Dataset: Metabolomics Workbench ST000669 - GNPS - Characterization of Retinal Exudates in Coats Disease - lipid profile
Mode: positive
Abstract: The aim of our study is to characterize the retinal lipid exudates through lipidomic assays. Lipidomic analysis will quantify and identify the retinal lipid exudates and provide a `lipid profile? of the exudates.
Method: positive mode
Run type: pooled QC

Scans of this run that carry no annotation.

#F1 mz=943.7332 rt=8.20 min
413.2657 100
943.7310 48
553.4592 30

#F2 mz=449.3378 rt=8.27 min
59.0630 100
449.3386 91
419.3175 5

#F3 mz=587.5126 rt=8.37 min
587.5180 100
59.0625 55

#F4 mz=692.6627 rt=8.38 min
692.6702 100
426.8334 14
630.5984 14
577.5174 10
59.0619 9
262.2625 7
657.6244 3
627.3120 3

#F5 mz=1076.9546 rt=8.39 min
548.5037 100
475.4139 66
419.3511 24
529.4590 15
531.4719 15
1059.9215 10
823.6451 7
259.1665 5
167.0705 4
686.5740 4
787.6611 3
221.1208 3
835.6642 3
149.0624 3
530.4445 2
205.1266 2
776.6073 2

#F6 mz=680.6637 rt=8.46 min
680.6589 100
663.4467 19
59.0625 14
607.3939 7
604.5989 5
551.3331 4
495.2672 3
495.2367 2
551.3113 2
264.2683 2
622.6152 2
439.1978 1
662.6370 1
236.2390 1
600.4401 1

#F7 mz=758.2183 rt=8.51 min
758.2187 100
281.0513 19
503.1065 16
429.0880 11
341.0179 9
415.0357 7
355.0699 7
221.0839 4
299.0614 2
147.0653 2
326.9652 2
184.0734 1
207.0321 1
295.1022 1
359.0286 1
266.9983 1
369.1223 1
741.1915 1
149.0451 1
475.0013 1
755.8038 1

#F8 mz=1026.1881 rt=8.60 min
1026.1859 100
993.1362 35
905.0614 33
816.9822 13
1009.1632 10
831.0397 4
594.9392 4
742.9831 4
728.9178 4
683.0159 3
1022.9202 3
608.9703 2
682.9913 2
221.0848 2
1009.1281 2
668.9561 2
460.9527 1
993.2115 1
837.6967 1
534.9603 1
534.9734 1
295.1079 1
742.9331 1
728.8959 1
281.0484 1
400.9772 1
460.9370 1
923.0472 1

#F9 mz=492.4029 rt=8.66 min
102.1279 100
492.3992 51
475.2921 46
363.1705 26
307.1144 12
419.2269 10
251.0513 10
411.1051 10
307.0980 8
269.1549 5
60.0836 3
325.2180 3
209.1190 2

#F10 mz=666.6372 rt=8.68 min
648.6197 100
630.6251 39
264.2704 36
666.6439 36
631.5747 30
649.3060 27
339.2848 15
630.5970 9
369.3370 8
618.6066 8
252.2686 6
367.3244 6
649.6506 6
433.2020 4
649.2655 4
367.3069 3
155.0702 3
282.2717 3

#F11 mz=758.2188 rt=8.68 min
758.2173 100
281.0506 15
503.1046 13
429.0880 9
341.0162 7
184.0727 6
355.0681 6
415.0331 5
221.0839 3
299.0620 2
147.0650 1
207.0282 1
326.9635 1
225.0426 1
267.0007 1
295.1033 1
359.0244 1
755.7953 1
149.0419 1

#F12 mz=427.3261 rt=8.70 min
427.3305 100
264.2696 13
162.9425 12
418.3212 10
118.9198 9
162.9484 2

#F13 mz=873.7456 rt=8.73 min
815.6967 100
873.7344 21
184.0729 19
786.6019 5
814.5759 4
654.6052 2

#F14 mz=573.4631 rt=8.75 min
573.4612 100
59.0629 29
513.2330 5
513.5162 3
469.3465 3
411.3445 3
513.0829 2
454.4281 2
283.2767 2
556.5177 2
384.3169 1
312.2820 1

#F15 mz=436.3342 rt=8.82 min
436.3358 100
149.0229 58
391.2797 58
419.3156 38
167.0321 12
279.1587 5
271.9802 5
88.1122 3
85.1045 2
71.0860 2

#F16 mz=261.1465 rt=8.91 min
98.9752 100
99.9797 77
141.0073 35
201.0242 26
160.0008 25
158.9991 23
159.0345 23
140.0002 21
116.9855 16
159.0157 9
71.9544 3

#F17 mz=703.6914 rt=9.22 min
703.6901 100
184.0719 23
370.3504 1
685.5707 1
360.3454 1

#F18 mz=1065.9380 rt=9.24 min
391.2828 100
640.6248 76
675.6605 30
1065.9314 27
149.0230 14
279.1587 7
360.3508 5
658.6336 4
408.3100 4
167.0332 4
261.1478 3

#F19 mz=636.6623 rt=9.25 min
636.6584 100
618.6509 28
268.2999 19
368.3869 8
619.6407 3
286.3080 3
634.6566 2
282.3152 2
282.2770 1
296.3329 1
619.6118 1
556.4398 1
354.3679 1
625.0677 1
601.5148 1
601.6093 1

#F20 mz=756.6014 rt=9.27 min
756.6008 100
696.5829 24
337.2417 12
355.2504 3
397.2930 3
184.0732 2
714.5969 1
427.8273 1
427.3263 1
714.5726 1
416.3169 1
366.1352 1
636.5342 1

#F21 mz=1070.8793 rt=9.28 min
680.6163 100
413.2654 88
1070.8856 85
663.4511 4

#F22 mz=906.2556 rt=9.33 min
906.2516 100
429.0878 26
355.0699 18
341.0180 7
281.0512 6
221.0843 5
503.1065 3
295.1031 2
889.2280 2
415.0361 2
207.0324 1
266.9989 1
651.1416 1
400.9840 1
489.0538 1
577.1251 1
369.1216 1
147.0658 1
903.3584 1
359.0285 1
299.0617 1

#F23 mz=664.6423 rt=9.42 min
664.6438 100
370.3544 16
369.3510 13
295.2261 6
296.2275 3
277.2169 2
647.5540 2
278.2172 2
646.6431 1
367.3316 1
629.5372 1
552.3335 1
496.2676 1
647.6644 1
161.1334 1
215.1760 1
147.1188 1

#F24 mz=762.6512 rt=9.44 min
680.6176 100
184.0728 98
575.5003 38
465.3941 31
463.3759 24
603.5309 23
489.3914 23
601.5156 14
577.5099 14
491.4110 10
573.4881 10
745.6237 8
467.4063 8
517.4193 7
702.6080 7
369.3454 6
551.4934 6
547.4685 5
185.0761 5
702.5708 4
521.4539 4
727.6189 4
545.4592 3

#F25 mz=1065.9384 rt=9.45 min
391.2840 100
640.6262 65
675.6620 31
1065.9365 29
149.0229 13
279.1621 8
360.3525 6
261.1487 5
408.3129 4
658.6323 4
167.0319 3

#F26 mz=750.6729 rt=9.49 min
750.6665 100
88.1125 19
715.6534 2
477.3869 1
732.7280 1
549.4894 1
748.2495 1
163.0758 1
549.4629 1
733.7053 1
715.5966 1
451.3799 1
479.4102 1
59.0624 1
715.7560 1
360.1730 1
591.5211 1
479.4207 1
453.3982 1

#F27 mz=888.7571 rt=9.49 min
888.7505 100
871.7322 22
589.4791 15
615.4996 15
575.5005 14
591.4957 12
601.5157 9
577.5163 7
787.5997 7
830.7185 3
801.6550 3
184.0733 3
801.6912 3
621.4958 2
603.5185 2
277.2181 2
599.4999 2
569.4621 1
618.3840 1
806.5626 1
543.4326 1
593.4648 1
853.7377 1
337.2769 1
576.5049 1
571.4698 1
853.7057 1
786.6124 1

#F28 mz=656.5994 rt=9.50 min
369.3492 100
656.5945 21
639.5645 10
621.4237 7
591.3724 7
439.3805 6
271.2192 3
161.1304 3
549.2661 3
203.1726 2
229.1955 2
383.3152 2

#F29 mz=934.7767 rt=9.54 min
623.5009 100
917.7156 33
625.5136 29
613.4789 18
337.2746 9
829.7089 6
88.1122 6
339.2904 5
621.4837 4
599.5084 4
565.4172 3
829.6766 3
899.6967 3
876.6752 2
917.6516 2
184.0756 2

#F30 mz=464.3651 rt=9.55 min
464.3651 100
74.0969 64
434.3285 31
343.0237 24
431.0824 12
88.1138 11
447.1245 10
149.0235 8
447.3991 8
447.3290 6
429.3661 6
326.9844 6
207.0313 6
363.0416 6
171.1332 5
175.1085 4
167.0348 4
341.0191 4
413.8181 3
85.1011 3
171.1448 3
149.0149 2
447.3416 2
102.1261 2
88.1226 2
71.0846 2

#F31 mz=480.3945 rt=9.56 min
88.1127 100
480.3928 64
89.1151 38
420.3199 11
411.2978 8
90.1208 7
281.0604 6
344.9424 5
297.0748 4
390.9807 3
316.9058 3
463.3306 2
463.3853 2

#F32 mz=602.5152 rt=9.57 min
602.5178 100
88.1129 49
212.1240 15
585.5441 6
555.2670 3
427.3076 1

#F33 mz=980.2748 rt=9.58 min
980.2716 100
429.0885 16
503.1067 14
355.0695 11
281.0510 10
341.0175 5
221.0839 5
415.0357 3
963.7214 3
963.2502 2
295.1035 2
369.1220 1
299.0620 1
207.0318 1
147.0647 1
266.9998 1
725.1620 1
359.0289 1

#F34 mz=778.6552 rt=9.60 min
743.6171 100
778.6607 58
473.3287 24
761.6230 22
221.0474 21
491.3404 14
725.6087 12
237.0421 10
489.3236 8
760.6547 5
209.0081 5
731.5615 5
761.6537 4
479.3081 4
461.2925 3
235.0208 3
713.5700 3
193.0181 3
575.4966 3
760.7365 3
760.7559 3
522.5213 3
507.3322 2
505.4247 2
617.1796 2

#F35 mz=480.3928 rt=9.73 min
88.1126 100
480.3937 84
89.1159 41
445.3434 13
372.9654 11
463.3631 8
281.0472 7
90.1204 4
420.3172 3
360.0359 3

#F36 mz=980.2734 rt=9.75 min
980.2734 100
429.0877 12
503.1064 11
355.0696 8
281.0506 8
963.7202 3
341.0173 3
221.0840 3
415.0345 2
963.2511 2
295.1028 1
299.0635 1
369.1194 1
207.0317 1
147.0653 1
267.0002 1

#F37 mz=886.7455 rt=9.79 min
886.7404 100
575.4994 66
869.7166 18
577.5159 12
573.4893 4
599.4965 4
613.4784 4
571.4734 3
88.1123 3
601.5131 2
603.5284 2
785.5814 1
851.7189 1

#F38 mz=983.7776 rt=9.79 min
983.7814 100
966.7114 7
923.6554 7
939.5914 6
901.6935 5
924.6738 5
59.0644 4
882.7122 4
601.5177 4
431.0829 3
355.0689 3
417.0398 3
966.7852 3
88.1124 3
281.0476 3
657.5059 3
506.0779 3
966.7479 2
357.0599 2
356.0750 2
980.6181 2
898.6839 2
343.0177 2
342.0226 2
923.5562 2
923.6246 2
923.7063 2
505.1068 1

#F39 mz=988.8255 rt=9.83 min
988.8193 100
88.1125 14
907.4910 5
953.5923 5
923.5679 3
677.5525 3
599.4966 3
907.5227 3
669.2552 2
925.4905 2
925.5425 2
985.7017 1
925.5226 1
907.5494 1
900.6766 1
893.4902 1
971.6987 1
928.6232 1

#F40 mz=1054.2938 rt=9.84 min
1054.2893 100
355.0700 18
429.0881 11
503.1070 9
281.0509 8
221.0839 4
1037.2665 4
577.1239 3
341.0187 3
415.0364 2
295.1029 2
369.1228 1
299.0616 1
207.0324 1
1050.9261 1
266.9981 1
147.0655 1
489.0558 1

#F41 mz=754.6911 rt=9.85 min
754.6898 100
509.4513 31
495.4331 20
481.4184 12
537.4869 8
523.4752 4
481.4386 4
537.4984 4
467.4067 3
523.4570 3
523.4993 2
509.4924 2
88.1159 2
207.2080 2
363.2914 2
737.5894 2
184.0744 2
551.4979 1
537.4459 1
523.4332 1
88.1097 1
211.2050 1
88.1247 1
467.4296 1

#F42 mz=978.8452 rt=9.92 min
978.8373 100
102.1288 24
943.7957 8
925.8061 2
918.6754 2
961.8056 2
877.6866 1
961.7274 1
934.6808 1
60.0864 1
961.8550 1
597.4913 1
907.7628 1
673.4834 1
925.7626 1
611.4243 1
88.1143 1

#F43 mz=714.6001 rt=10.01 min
369.3506 100
714.5964 44
367.3348 15
385.3433 9
161.1325 3
243.2101 3
233.2234 3
135.1176 2
149.1351 2
147.1138 2
259.2458 2

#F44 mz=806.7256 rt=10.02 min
806.7141 100
509.4565 22
547.4709 18
561.4820 18
549.4815 12
184.0721 10
535.4694 9
507.4405 9
533.4565 7
575.5049 6
589.5250 4
521.4568 4
771.6331 3
747.4937 3
551.5057 3
789.6974 3
507.4194 3
577.5342 2
563.4803 2
623.5059 2
537.4800 2
523.4645 2
563.5087 1
519.4323 1
575.4826 1
771.6830 1
285.2318 1
549.4547 1

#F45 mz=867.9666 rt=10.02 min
575.4651 100
563.8046 91
809.5516 63
573.4834 60
570.5619 60
571.4760 53
611.9007 41
184.0724 41
564.7919 40
547.4544 39
523.4648 38
766.5599 31
579.5215 27
184.0812 23
611.8658 14
89.1203 5
88.1145 5

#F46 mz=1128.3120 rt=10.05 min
1128.3064 100
429.0873 15
355.0697 14
503.1065 5
281.0509 5
1111.2787 4
221.0847 4
341.0168 3
295.1025 2
577.1249 1
369.1228 1
415.0362 1
651.1420 1
207.0316 1
299.0619 1
1095.2449 1

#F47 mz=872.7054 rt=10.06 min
575.4924 100
855.7301 89
577.5052 71
599.4927 71
574.4886 70
576.5042 70
598.4880 45
601.5057 36
573.4810 35
600.5046 25
597.4866 14
572.4735 13
837.7203 13
550.4837 9
551.4901 8
578.5172 8
579.5223 7
603.5250 7
261.2206 7
602.5192 5
262.2256 4
869.9673 4
571.4655 4
549.4872 4
263.2326 4
338.2738 4
313.2733 3
314.2751 3

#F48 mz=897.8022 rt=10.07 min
600.5020 100
880.7396 84
602.5182 63
599.4991 62
598.4875 53
601.5154 34
597.4843 28
862.7313 10
261.2205 5
576.5037 5
624.5028 5
337.2735 4
263.2364 4
894.8896 4
574.4893 4
626.5200 3
339.2882 3
575.4990 3
604.5327 3
573.4849 2
262.2243 2
243.2102 2

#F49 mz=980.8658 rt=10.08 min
980.8565 100
102.1283 32
963.7245 14
879.7043 3
291.2276 2
977.7289 2
945.7988 1
599.5040 1
655.4921 1

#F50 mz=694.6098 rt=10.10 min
579.5320 100
694.6046 68
677.5873 17
457.3699 8
485.4024 6
417.3379 4
247.2368 4
219.1392 4
153.0891 3
191.1818 3
205.1894 3
677.4783 3
471.3850 3
205.1226 3
265.2584 2
407.2434 2

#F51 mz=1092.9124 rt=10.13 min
1092.9073 100
1057.8749 44
787.5839 38
973.8123 18
451.2449 14
245.0810 10
491.3136 10
703.5245 10
767.6473 9
761.6074 7
497.3617 6
1027.8315 6
479.2377 4
407.2574 4
395.1837 3
535.3091 2
1075.8815 2
423.1837 2
435.2509 2
677.5416 1
972.8076 1
1039.8644 1
1075.8231 1
997.7932 1
852.6976 1
535.2883 1
1027.5536 1
339.1251 1
